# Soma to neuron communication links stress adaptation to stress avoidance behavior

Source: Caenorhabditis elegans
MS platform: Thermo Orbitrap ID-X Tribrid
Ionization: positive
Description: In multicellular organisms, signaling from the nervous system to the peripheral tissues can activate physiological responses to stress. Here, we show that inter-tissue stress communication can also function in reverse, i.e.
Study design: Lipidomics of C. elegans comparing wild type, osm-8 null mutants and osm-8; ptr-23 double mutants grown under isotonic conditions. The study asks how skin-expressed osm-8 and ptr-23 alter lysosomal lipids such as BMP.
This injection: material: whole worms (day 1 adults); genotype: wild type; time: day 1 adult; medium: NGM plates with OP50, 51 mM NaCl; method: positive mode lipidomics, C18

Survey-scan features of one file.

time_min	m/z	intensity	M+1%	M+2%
6.98	320.2067	2.2e5	-	-
7.01	826.5601	2.5e5	60	-
7.01	794.4961	1.9e5	69	-
7.03	802.4598	2.9e5	-	-
7.03	903.6577	2.4e5	47	-
7.03	1214.2933	2.2e5	179	-
7.06	702.5066	1.4e6	42	12
7.06	1241.9401	8.5e5	100	43
7.06	814.0297	4.8e5	-	-
7.06	919.6523	2.8e5	57	-
7.06	825.0217	2.6e5	-	-
7.06	889.6425	2.4e5	60	-
7.08	798.5275	3.6e5	44	-
7.08	802.6148	2.8e5	48	-
7.08	840.4937	2.8e5	74	23
7.08	664.4910	2.3e5	35	-
7.08	955.9445	2.1e5	135	-
7.11	787.5063	3.0e5	-	-
7.11	762.5279	2.0e5	-	-
7.11	717.2111	1.9e5	76	-
7.11	288.1804	1.9e5	-	-
7.13	758.5327	4.3e5	-	-
7.13	346.2223	3.7e5	-	-
7.13	406.2434	3.0e5	-	-
7.13	404.2641	2.5e5	-	-
7.16	812.5198	1.3e6	-	-
7.16	848.5915	6.7e5	47	26
7.16	780.5174	3.9e5	42	-
7.16	774.5643	3.7e5	49	-
7.16	852.5738	3.1e5	62	-
7.16	674.9239	2.2e5	-	-
7.16	760.5484	2.2e5	37	-
7.16	798.5631	1.9e5	-	-
7.16	826.5942	1.8e5	-	-
7.18	466.4254	1.9e5	-	-
7.21	888.6120	4.9e5	21	-
7.21	750.5072	2.8e5	66	-
7.21	620.4916	2.0e5	-	-
7.23	816.5539	1.3e6	53	14
7.23	427.3781	5.0e5	-	-
7.23	839.5419	3.9e5	-	-
7.26	800.5799	1.7e6	51	-
7.26	828.6334	3.5e5	-	-
7.29	828.5130	1.6e6	30	13
7.29	828.4577	2.0e5	-	-
7.29	684.4598	2.0e5	52	-
7.31	840.0461	6.5e5	24	-
7.31	1253.3189	4.8e5	117	-
7.31	440.4462	3.0e5	-	-
7.31	866.5107	2.9e5	72	-
7.31	945.6691	2.8e5	83	-
7.31	840.5484	2.3e5	67	-
7.31	825.5824	2.0e5	-	-
7.34	828.4867	6.1e5	56	-
7.34	484.4358	4.8e5	-	-
7.34	915.6593	4.4e5	55	-
7.34	929.6752	2.3e5	86	-
7.36	788.5222	1.9e6	52	-
7.36	414.4304	1.5e6	22	-
7.36	828.5945	1.2e6	76	-
7.36	361.3827	9.5e5	33	-
7.36	584.4519	3.2e5	-	-
7.36	253.1435	1.8e5	-	-
7.39	419.3858	1.1e6	31	-
7.39	442.4616	6.8e5	35	-
7.39	823.5667	3.6e5	-	-
7.39	874.5435	3.4e5	-	-
7.41	812.5201	5.0e5	-	-
7.41	1492.0370	4.3e5	86	-
7.41	392.2279	3.1e5	-	-
7.41	763.5079	2.5e5	-	-
7.41	798.5769	2.4e5	57	-
7.41	316.2118	1.9e5	-	-
7.41	413.2661	1.8e5	-	-
7.44	399.3832	1.9e6	28	-
7.44	810.5760	1.5e6	54	25
7.44	436.3421	4.0e5	29	-
7.44	883.5322	3.2e5	61	-
7.44	888.5168	2.0e5	64	-
7.44	905.5149	1.8e5	-	-
7.46	702.5068	1.0e6	40	-
7.46	690.5068	5.6e5	41	-
7.46	760.5483	3.9e5	49	-
7.46	752.4864	2.8e5	-	-
7.49	346.2224	3.9e5	-	-
7.49	366.3730	2.8e5	30	-
7.49	334.2224	2.0e5	-	-
7.49	306.1910	1.8e5	-	-
7.49	344.2067	1.8e5	-	-
7.51	776.5225	3.5e5	63	-
7.54	800.5200	2.0e6	50	-
7.54	836.5917	1.1e6	44	19
7.54	722.4757	6.1e5	41	-
7.54	862.6064	4.0e5	-	-
7.56	838.5351	4.4e5	-	-
7.56	778.5002	2.9e5	43	-
7.56	782.5508	2.2e5	-	-
7.56	810.5630	2.2e5	-	-
7.56	840.5746	2.1e5	83	-
7.59	814.5379	1.2e6	67	-
7.59	874.6071	2.4e5	63	-
7.62	778.5852	4.2e5	-	-
7.64	828.5946	8.4e5	57	-
7.64	852.5742	7.3e5	56	-
7.67	839.5404	4.1e5	69	-
7.67	915.6590	2.2e5	59	-
7.67	929.6753	2.0e5	44	-
7.69	886.6065	2.1e6	60	20
7.69	678.5068	2.5e5	40	-
7.69	866.5106	2.5e5	56	-
7.69	828.4721	2.1e5	48	-
7.69	1253.3187	1.9e5	118	-
7.72	758.5333	4.0e5	44	-
7.72	748.4907	2.0e5	30	-
7.72	782.4972	1.9e5	-	-
7.74	776.5436	2.8e5	-	-
7.74	761.5527	2.3e5	-	-
7.77	738.5069	7.3e5	43	-
7.77	788.5795	4.5e5	45	-
7.77	760.5484	2.8e5	-	-
7.77	782.5327	1.8e5	-	-
7.79	670.4679	1.0e6	44	-
7.79	690.5067	7.4e5	50	11
7.79	698.4991	6.2e5	46	-
7.79	736.4918	3.7e5	54	-
7.79	711.4948	3.4e5	-	-
7.79	350.2174	2.6e5	-	-
7.79	1456.9881	2.4e5	115	-
7.79	448.2906	2.4e5	-	-
7.79	808.4877	2.1e5	-	-
7.79	434.2748	1.7e5	-	-
7.82	854.5688	2.1e6	55	19
7.82	362.2173	6.7e5	-	-
7.82	791.5412	3.3e5	-	-
7.82	376.2331	3.1e5	-	-
7.82	412.3785	2.1e5	-	-
7.82	392.2644	2.0e5	-	-
7.82	408.2592	1.7e5	-	-
7.84	776.5201	4.5e5	-	-
7.84	436.3422	3.6e5	-	-
7.84	812.5436	3.0e5	60	-
7.84	364.2330	2.8e5	-	-
7.84	390.2487	2.4e5	-	-
7.84	374.2173	2.2e5	-	-
7.87	698.4760	3.7e5	56	-
7.87	834.5632	3.2e5	58	-
7.87	726.5071	1.9e5	44	-
7.92	842.5105	2.4e5	60	-
7.92	748.4917	1.9e5	-	-
7.94	710.4757	1.9e6	51	12
7.94	804.6035	1.5e6	47	-
7.94	814.5366	8.5e5	-	-
7.94	805.5962	7.4e5	-	-
7.94	696.4833	5.5e5	41	-
7.94	804.4753	4.3e5	-	-
7.94	1218.3204	3.9e5	-	-
7.94	816.0453	3.5e5	25	-
7.94	891.6564	2.9e5	66	-
7.94	1218.8228	2.4e5	-	-
7.94	1483.0031	2.1e5	103	44
7.97	1217.3178	3.4e5	110	-
7.97	707.5696	2.6e5	-	-
7.97	921.6685	2.2e5	62	-
8.00	797.0369	2.9e5	61	-
8.02	804.5042	1.5e6	57	14
8.02	905.6731	2.1e5	64	-
8.05	804.4892	6.3e5	47	-
8.05	804.6312	4.0e5	-	-
8.05	804.4611	2.7e5	-	-
8.05	1198.3094	2.5e5	82	-
8.05	853.5566	2.2e5	-	-
8.07	766.4786	4.8e5	54	-
8.07	354.3730	4.0e5	-	-
8.07	796.5350	3.3e5	53	-
8.07	1179.8044	3.1e5	51	-
8.10	767.4951	5.9e5	-	-
8.10	1482.0525	3.7e5	86	57
8.10	1180.3050	1.9e5	82	-
8.12	824.5913	1.7e6	55	15
8.12	853.6440	2.7e5	-	-
8.12	778.0285	2.7e5	-	-
8.15	736.4920	8.1e5	40	-
8.15	839.5551	6.3e5	40	-
8.15	828.5541	3.4e5	-	-
8.15	802.5969	2.8e5	39	-
8.17	786.5072	8.6e5	49	-
8.17	812.5914	5.3e5	42	-
8.17	404.2643	2.0e5	-	-
8.20	776.5200	1.2e6	48	-
8.20	705.5546	6.2e5	40	-
8.20	686.4756	5.2e5	-	-
8.20	436.2541	2.0e5	-	-
8.20	746.5325	1.9e5	39	-
8.23	393.4092	4.3e5	38	-
8.23	436.3421	3.9e5	34	-
8.23	836.5787	2.7e5	60	-
8.23	411.4196	2.6e5	-	-
8.23	309.3264	2.6e5	-	-
8.25	435.3808	1.1e6	23	-
8.25	678.5067	6.8e5	35	-
